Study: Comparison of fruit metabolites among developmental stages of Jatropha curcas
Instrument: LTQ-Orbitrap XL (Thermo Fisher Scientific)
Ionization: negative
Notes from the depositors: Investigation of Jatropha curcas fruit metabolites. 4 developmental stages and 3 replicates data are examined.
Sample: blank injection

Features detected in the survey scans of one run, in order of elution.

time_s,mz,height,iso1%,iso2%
1944,220.965,4.3e4,-,-
1944,405.266,3.3e4,-,-
1944,149.045,3.2e4,-,-
1946,700.208,4.0e4,-,-
1946,433.224,3.4e4,-,-
1948,577.150,4.1e4,-,-
1948,656.204,3.5e4,-,-
1950,188.739,2.4e4,-,-
1952,577.409,4.5e4,-,-
1952,348.091,4.5e4,-,-
1952,577.342,3.5e4,-,-
1952,577.436,3.1e4,-,-
1953,162.839,3.4e4,-,-
1955,230.985,5.7e4,-,-
1955,188.709,5.5e4,-,-
1955,193.035,5.3e4,-,-
1957,348.109,5.4e4,-,-
1957,281.957,4.8e4,-,-
1957,432.062,3.8e4,-,-
1957,710.217,3.2e4,-,-
1959,223.045,4.2e4,-,-
1959,220.966,4.0e4,-,-
1959,198.015,3.4e4,-,-
1960,490.128,3.5e4,-,-
1960,375.292,2.6e4,-,-
1962,577.211,5.2e4,-,-
1962,878.332,4.4e4,-,-
1964,350.104,4.3e4,-,-
1964,1163.677,4.0e4,-,-
1964,146.938,3.2e4,-,-
1968,501.222,4.4e4,-,-
1968,199.075,4.2e4,-,-
1968,244.985,3.9e4,-,-
1969,218.958,5.5e4,-,-
1969,577.231,3.9e4,-,-
1969,577.181,3.8e4,-,-
1971,775.546,4.0e4,-,-
1971,1053.286,3.6e4,-,-
1971,294.981,3.4e4,-,-
1971,222.963,2.5e4,-,-
